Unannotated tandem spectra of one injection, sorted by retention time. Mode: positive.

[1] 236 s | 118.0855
-----
(100.9966,30)
(118.0860,100)
-----

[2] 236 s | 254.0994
-----
(87.0485,35)
(97.1169,22)
(99.0423,32)
(111.9740,43)
(131.9711,29)
(163.1028,32)
(169.9830,39)
(172.0967,48)
(173.0969,19)
(193.9986,16)
(194.1509,32)
(199.1716,30)
(203.1300,6)
(213.0108,26)
(213.9198,38)
(227.0180,30)
(230.9920,24)
(254.0986,100)
-----

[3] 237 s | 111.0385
-----
(77.9973,26)
(79.0171,59)
(87.0023,16)
(88.0225,57)
(89.9942,8)
(91.9167,29)
(96.0086,42)
(97.0274,59)
(99.0135,100)
(100.9247,7)
(105.0318,14)
(109.0151,23)
-----

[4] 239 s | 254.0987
-----
(87.0504,73)
(98.9831,47)
(107.1058,40)
(112.0793,53)
(113.0537,52)
(116.9677,48)
(167.0696,53)
(170.9850,43)
(172.0963,100)
(179.1063,53)
(181.0430,51)
(185.1558,39)
(194.9961,61)
(195.0635,65)
(196.0949,50)
(235.1743,38)
(237.1907,50)
(239.1480,44)
-----

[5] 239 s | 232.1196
-----
(87.0458,56)
(95.0108,51)
(98.9910,36)
(172.0931,100)
(172.7964,13)
(172.9977,29)
(173.0944,51)
(175.0352,52)
(187.0270,40)
(191.0584,45)
(192.1123,55)
(197.0481,57)
(207.1476,34)
-----

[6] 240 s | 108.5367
-----
(87.0059,60)
(97.5131,58)
(97.5308,72)
(98.5113,100)
(98.7498,11)
(99.2166,23)
(100.2171,35)
-----

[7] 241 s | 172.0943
-----
(114.0939,14)
(148.9722,28)
(149.9492,33)
(153.9729,33)
(155.0676,32)
(162.0308,100)
(172.0970,37)
-----

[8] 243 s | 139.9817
-----
(82.0268,69)
(98.0932,34)
(102.9682,41)
(117.0237,33)
(139.9807,100)
-----

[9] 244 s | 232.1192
-----
(84.9599,45)
(87.0412,73)
(130.0827,31)
(151.0736,28)
(172.0970,100)
(173.0815,24)
(175.0406,30)
(200.1298,46)
(213.9173,37)
(215.1256,33)
-----

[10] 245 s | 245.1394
-----
(120.0886,26)
(143.0989,100)
(173.0631,85)
(185.0171,51)
(186.1093,72)
(205.1184,65)
(210.9243,74)
(213.1126,82)
(213.1508,89)
(217.1304,91)
(218.1568,74)
(226.9135,46)
(227.1292,74)
(228.1339,62)
-----

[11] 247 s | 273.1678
-----
(108.0873,49)
(118.9931,47)
(145.0794,31)
(152.0597,26)
(167.0310,41)
(167.0644,31)
(177.1191,11)
(189.0387,25)
(189.1098,31)
(212.0835,23)
(212.2004,100)
(213.0168,47)
(233.9930,32)
(243.0465,13)
(247.0046,7)
(250.0602,37)
(251.1648,29)
(273.1680,68)
-----

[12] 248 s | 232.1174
-----
(91.0566,100)
(111.0430,51)
(112.0772,50)
(112.1235,22)
(117.0720,44)
(122.9593,53)
(129.0508,44)
(130.0962,46)
(161.0934,50)
(162.0308,28)
(167.9624,33)
(172.0890,52)
(173.0997,43)
(186.1092,42)
(204.0919,36)
(205.1007,85)
(218.1039,34)
(232.1145,39)
-----

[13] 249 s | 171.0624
-----
(83.0812,46)
(88.9694,65)
(107.0822,75)
(116.9698,43)
(148.9794,59)
(171.0656,100)
-----

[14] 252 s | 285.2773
-----
(80.0116,21)
(135.0445,40)
(149.1323,31)
(181.1954,31)
(204.1088,44)
(219.1885,32)
(228.0137,29)
(229.0746,29)
(230.2193,24)
(233.1483,22)
(234.1572,26)
(239.1479,42)
(241.1380,22)
(245.0153,34)
(247.2295,30)
(251.0702,52)
(267.1512,31)
(285.2812,100)
-----

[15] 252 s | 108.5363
-----
(97.0249,29)
(97.5131,36)
(98.0045,5)
(98.5117,100)
(99.0127,23)
(99.6150,11)
(100.2330,15)
-----

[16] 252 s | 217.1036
-----
(97.1072,50)
(141.0917,34)
(152.1136,39)
(157.0094,36)
(158.0883,44)
(158.9208,60)
(165.9972,39)
(167.0644,36)
(176.9710,30)
(179.9799,37)
(189.0223,41)
(191.0639,30)
(217.1008,100)
-----

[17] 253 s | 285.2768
-----
(98.0576,33)
(103.0770,29)
(115.0770,46)
(123.1070,49)
(131.9758,37)
(163.1436,31)
(177.1271,21)
(222.1178,30)
(224.2502,49)
(228.0918,35)
(263.0954,44)
(285.2768,100)
-----

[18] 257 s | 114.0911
-----
(82.5349,23)
(86.7336,13)
(102.5067,6)
(114.0895,100)
-----

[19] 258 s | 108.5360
-----
(90.9511,50)
(98.0144,59)
(99.0444,21)
(100.0102,100)
(100.0361,38)
-----

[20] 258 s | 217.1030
-----
(99.0797,100)
(111.0462,38)
(111.0881,32)
(116.0258,14)
(124.0861,72)
(154.0124,47)
(169.9495,41)
(183.0977,52)
(183.1354,49)
(190.8360,20)
(192.0352,59)
(192.1206,11)
(198.9895,29)
(200.9433,58)
-----

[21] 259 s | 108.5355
-----
(80.9372,9)
(95.9997,100)
(96.1088,70)
(98.0144,95)
-----

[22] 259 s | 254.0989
-----
(98.0971,32)
(116.0001,41)
(120.0363,44)
(123.0828,26)
(134.9568,41)
(138.0645,24)
(166.0588,23)
(172.0968,39)
(186.9754,38)
(195.1052,38)
(209.1122,32)
(215.0118,32)
(215.2188,59)
(219.0297,29)
(221.1117,37)
(254.0952,100)
-----

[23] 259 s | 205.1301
-----
(101.0587,43)
(105.0686,17)
(133.9679,39)
(144.1018,39)
(145.0675,23)
(160.0154,22)
(181.0216,46)
(184.9422,49)
(186.0713,35)
(187.1059,33)
(194.1013,35)
(205.1270,100)
-----

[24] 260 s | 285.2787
-----
(88.0475,38)
(97.0602,29)
(127.1631,33)
(135.1047,37)
(166.2099,20)
(179.9774,29)
(191.0613,29)
(193.1056,40)
(224.1971,40)
(227.1382,33)
(242.2074,95)
(243.2187,30)
(246.0901,21)
(248.1338,38)
(266.1677,35)
(277.1599,38)
(285.2769,100)
-----

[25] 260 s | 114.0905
-----
(91.0023,13)
(114.0904,100)
-----

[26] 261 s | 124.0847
-----
(88.0232,58)
(91.0289,53)
(92.0254,40)
(100.0319,59)
(102.0353,70)
(106.9393,35)
(109.0381,43)
(124.0855,100)
-----

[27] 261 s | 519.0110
-----
(131.0867,46)
(222.2276,39)
(253.0081,48)
(262.0744,62)
(306.9233,46)
(325.1283,39)
(407.0702,38)
(412.2122,55)
(431.3174,51)
(437.7944,40)
(453.9335,40)
(459.1282,38)
(480.1066,57)
(498.4881,100)
(501.2376,48)
(507.4982,40)
(517.1392,43)
(517.2748,43)
-----

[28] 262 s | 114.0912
-----
(96.0815,9)
(114.0917,100)
-----

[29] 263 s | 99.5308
-----
(79.0213,61)
(88.0220,100)
(89.0220,47)
(96.0055,11)
(97.0263,86)
(98.0164,31)
-----

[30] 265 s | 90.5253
-----
(79.0158,39)
(85.2588,43)
(88.0231,100)
-----

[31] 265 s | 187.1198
-----
(97.0641,42)
(113.9601,34)
(119.9535,29)
(119.9818,34)
(123.0761,30)
(125.0956,43)
(127.0957,51)
(142.0994,48)
(144.0850,50)
(146.0315,33)
(156.0717,53)
(163.1080,38)
(163.9698,39)
(164.9870,40)
(169.1573,28)
(171.0266,46)
(184.0861,44)
(187.1178,100)
-----

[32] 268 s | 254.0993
-----
(113.1277,37)
(169.0695,50)
(172.0945,100)
(173.0919,53)
(176.0361,38)
(194.0016,29)
(195.0108,41)
(201.1223,39)
(219.1416,42)
(231.9238,38)
(233.0817,48)
(237.1529,39)
(246.9890,18)
(252.1393,33)
(254.0967,39)
-----

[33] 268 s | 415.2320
-----
(123.0409,59)
(125.0957,59)
(153.0911,55)
(183.0332,61)
(198.1240,61)
(212.0836,54)
(227.1304,100)
(267.1578,53)
(272.0801,74)
(273.0417,53)
(285.7978,52)
(298.0861,55)
(311.9518,69)
(312.2854,52)
(356.8507,52)
(359.1903,53)
(395.9806,57)
(413.2094,60)
-----

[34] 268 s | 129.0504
-----
(98.5100,100)
(105.3112,20)
(108.5363,55)
(117.5425,56)
-----

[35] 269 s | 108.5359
-----
(87.0004,100)
(95.0283,49)
(97.0348,12)
(97.9908,34)
-----

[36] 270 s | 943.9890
-----
(154.0593,24)
(178.0597,18)
(230.0476,31)
(364.2453,19)
(371.9418,20)
(384.9624,19)
(419.0451,22)
(429.1279,21)
(483.1081,23)
(527.1553,18)
(528.2878,20)
(559.1659,20)
(596.7243,20)
(620.1423,18)
(641.2292,18)
(841.9836,18)
(844.3387,19)
(943.9927,100)
-----

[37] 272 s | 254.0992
-----
(112.0772,34)
(116.0002,23)
(149.0159,34)
(172.0950,100)
(180.9201,41)
(188.0507,34)
(194.0798,37)
(194.1069,34)
(197.1236,30)
(200.8560,10)
(202.8698,34)
(207.0734,29)
(214.1238,36)
(217.1568,22)
(235.1665,38)
(237.2368,40)
(237.9047,8)
(239.1435,32)
-----

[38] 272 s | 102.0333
-----
(79.0155,10)
(88.0243,100)
(88.0568,12)
(97.0309,26)
(100.0302,27)
-----

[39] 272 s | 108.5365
-----
(81.0410,41)
(97.9888,44)
(98.0164,100)
(98.9179,25)
(99.9427,20)
-----

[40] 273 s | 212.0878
-----
(81.0321,48)
(114.9663,43)
(121.1082,60)
(123.0520,70)
(130.0906,78)
(130.9981,42)
(131.0823,49)
(132.0080,44)
(133.0148,41)
(133.9657,52)
(150.0589,64)
(153.0961,44)
(154.9638,61)
(155.0628,48)
(176.0337,47)
(197.0539,73)
(207.1507,66)
(212.0910,100)
-----

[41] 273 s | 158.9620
-----
(96.9702,50)
(97.9653,23)
(101.0028,49)
(141.9591,100)
(143.8419,28)
(148.0687,53)
(156.1390,66)
-----

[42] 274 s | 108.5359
-----
(87.0029,100)
(89.9397,97)
(98.0125,69)
(104.0198,84)
-----

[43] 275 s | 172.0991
-----
(109.9701,97)
(112.0584,64)
(114.9471,59)
(130.9673,62)
(130.9996,100)
(137.0923,60)
(139.9866,63)
(140.0831,87)
(149.0149,71)
(149.0889,72)
(150.0297,56)
(150.9442,27)
(159.0313,45)
(161.0899,67)
(164.9873,86)
(172.0952,58)
-----

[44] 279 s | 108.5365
-----
(89.9604,79)
(90.9531,71)
(96.0075,90)
(107.0216,100)
-----

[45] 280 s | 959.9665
-----
(140.0688,40)
(298.1102,40)
(373.0199,52)
(432.8629,50)
(435.1075,47)
(660.6847,56)
(680.1561,47)
(700.1417,44)
(702.0524,51)
(757.3094,56)
(759.1432,44)
(763.5862,52)
(765.0921,41)
(770.9704,46)
(849.6498,56)
(867.9890,55)
(886.6008,42)
(959.9698,100)
-----

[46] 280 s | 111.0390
-----
(79.0190,95)
(87.0078,70)
(97.0250,75)
(99.0108,100)
(100.0282,90)
-----

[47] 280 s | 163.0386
-----
(107.0525,28)
(139.9795,28)
(149.0232,25)
(163.0370,100)
-----

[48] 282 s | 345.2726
-----
(132.9871,33)
(209.9748,29)
(225.1470,30)
(226.2158,100)
(227.2217,28)
(240.2282,49)
(241.2584,36)
(246.8889,27)
(287.1938,51)
(298.2060,30)
(301.2933,38)
(302.0208,51)
(305.1147,28)
(315.1513,26)
(317.2050,27)
(327.1924,27)
(343.2028,56)
(345.2690,89)
-----

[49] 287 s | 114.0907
-----
(113.0178,11)
(113.0939,7)
(113.9623,10)
(114.0911,100)
-----

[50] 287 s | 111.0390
-----
(79.0163,50)
(87.0061,69)
(88.0232,100)
(97.0270,84)
(99.0137,43)
(100.0322,50)
(109.0360,54)
-----

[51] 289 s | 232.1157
-----
(87.0431,53)
(121.1082,30)
(143.1061,47)
(172.0964,100)
(182.0825,55)
(185.1506,57)
(203.1220,38)
(207.2108,27)
(217.9280,44)
(218.1423,62)
-----

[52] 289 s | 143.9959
-----
(81.0661,97)
(83.0197,100)
(84.9584,70)
(95.0594,71)
(121.9694,78)
(122.0200,100)
(125.9833,73)
(143.9921,62)
-----

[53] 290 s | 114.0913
-----
(97.0270,9)
(114.0910,100)
-----

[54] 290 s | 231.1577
-----
(87.0431,57)
(149.0961,35)
(166.9387,16)
(169.0799,46)
(172.0966,46)
(172.8070,32)
(177.1908,50)
(191.0202,46)
(193.9353,32)
(200.0511,47)
(207.8437,27)
(209.1095,40)
(209.1382,17)
(209.9411,37)
(213.0054,28)
(219.9605,19)
(220.8134,13)
(231.1556,100)
-----

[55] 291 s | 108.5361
-----
(90.9473,16)
(96.0094,23)
(97.5153,35)
(98.5121,100)
(98.5820,5)
-----

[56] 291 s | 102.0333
-----
(81.0123,24)
(88.0209,100)
(97.0285,54)
(100.0282,39)
(102.0303,14)
-----

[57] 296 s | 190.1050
-----
(87.0449,60)
(97.0642,50)
(97.9947,41)
(105.9650,78)
(112.0772,57)
(116.0687,45)
(129.0734,40)
(130.0823,85)
(130.1089,100)
(132.1038,37)
(147.9573,36)
(149.9444,38)
(154.9513,38)
(163.0421,50)
(165.0766,46)
(167.9478,69)
(185.9656,44)
(190.1031,94)
-----

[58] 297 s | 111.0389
-----
(79.0172,29)
(87.0060,26)
(88.0195,24)
(88.9939,11)
(92.9507,19)
(96.0106,32)
(97.0291,58)
(99.0120,100)
(101.0447,21)
(106.0285,27)
-----

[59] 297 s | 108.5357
-----
(90.5213,12)
(95.5095,46)
(98.5118,100)
-----

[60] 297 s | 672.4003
-----
(97.0250,22)
(109.0692,24)
(119.0582,26)
(133.0843,30)
(134.0899,27)
(171.1378,100)
(171.1723,21)
(177.1084,32)
(243.1210,22)
(245.1399,21)
(376.2056,40)
(436.7012,21)
(660.8635,24)
(661.3966,45)
(661.9139,28)
(662.8939,23)
(663.3881,41)
(663.9037,28)
-----

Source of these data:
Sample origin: Homo sapiens
Mass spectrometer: maXis
Treatment: personal products before study
Method: C18 positive ESI, maXis Q-TOF
Clinical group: healthy
Material: skin swab, Arm
Time: week 0
Study: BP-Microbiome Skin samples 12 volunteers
